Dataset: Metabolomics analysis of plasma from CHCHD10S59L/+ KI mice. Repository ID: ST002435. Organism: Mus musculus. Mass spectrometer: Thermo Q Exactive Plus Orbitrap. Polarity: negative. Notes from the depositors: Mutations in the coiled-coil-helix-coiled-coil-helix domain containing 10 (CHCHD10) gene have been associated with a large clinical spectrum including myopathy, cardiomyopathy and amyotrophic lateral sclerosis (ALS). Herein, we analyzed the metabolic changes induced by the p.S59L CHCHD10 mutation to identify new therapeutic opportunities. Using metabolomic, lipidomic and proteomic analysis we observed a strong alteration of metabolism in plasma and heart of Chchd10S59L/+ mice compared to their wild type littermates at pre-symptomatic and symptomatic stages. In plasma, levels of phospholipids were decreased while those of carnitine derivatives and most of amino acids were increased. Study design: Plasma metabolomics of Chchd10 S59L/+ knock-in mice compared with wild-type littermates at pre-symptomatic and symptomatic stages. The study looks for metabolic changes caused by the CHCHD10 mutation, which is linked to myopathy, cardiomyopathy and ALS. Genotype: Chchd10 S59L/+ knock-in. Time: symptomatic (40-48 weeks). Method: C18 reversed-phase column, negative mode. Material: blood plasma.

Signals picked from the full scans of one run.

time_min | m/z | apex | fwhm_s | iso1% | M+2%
1.09 | 146.866 | 2.3e5 | 6 | - | -
1.09 | 301.728 | 2.2e5 | 7 | - | -
1.09 | 298.734 | 2.2e5 | 14 | - | -
1.09 | 214.083 | 2.0e5 | 7 | - | -
1.09 | 224.910 | 1.9e5 | 2 | - | -
1.09 | 223.899 | 1.7e5 | 4 | - | -
1.09 | 455.603 | 1.7e5 | 6 | - | -
1.09 | 178.844 | 1.6e5 | 6 | - | -
1.09 | 166.835 | 6.5e5 | 14 | - | -
1.09 | 217.083 | 6.2e5 | 6 | - | -
1.09 | 464.553 | 4.0e5 | 4 | - | -
1.09 | 165.040 | 3.1e5 | 12 | - | -
1.09 | 132.945 | 2.6e5 | 7 | - | -
1.09 | 272.089 | 2.1e5 | 4 | - | -
1.09 | 464.629 | 1.7e5 | 9 | - | -
1.09 | 232.939 | 1.6e5 | 7 | - | -
1.09 | 178.878 | 1.6e5 | 11 | - | -
1.09 | 293.742 | 1.4e5 | 12 | - | -
1.10 | 144.922 | 5.0e5 | 7 | - | -
1.10 | 462.556 | 4.9e5 | 4 | - | -
1.10 | 154.898 | 4.8e5 | 11 | - | -
1.10 | 187.108 | 4.6e5 | 4 | - | -
1.10 | 198.839 | 2.4e5 | 3 | - | -
1.10 | 466.550 | 1.9e5 | 3 | - | -
1.10 | 144.869 | 1.9e5 | 10 | - | -
1.10 | 173.008 | 1.7e5 | 5 | - | -
1.10 | 370.676 | 1.6e5 | 6 | - | -
1.10 | 297.919 | 3.5e5 | 13 | - | -
1.10 | 418.683 | 3.3e5 | 10 | - | -
1.10 | 196.842 | 3.2e5 | 4 | - | -
1.10 | 324.765 | 2.6e5 | 6 | - | -
1.10 | 302.710 | 2.4e5 | 8 | - | -
1.10 | 180.859 | 1.5e5 | 8 | - | -
1.11 | 112.984 | 8.2e5 | 3 | - | -
1.11 | 177.912 | 1.5e5 | 6 | - | -
1.11 | 152.883 | 1.5e5 | 5 | - | -
1.11 | 422.600 | 4.0e5 | 8 | - | -
1.11 | 219.862 | 3.7e5 | 8 | - | -
1.11 | 304.707 | 3.5e5 | 8 | - | -
1.11 | 229.048 | 1.8e5 | 5 | - | -
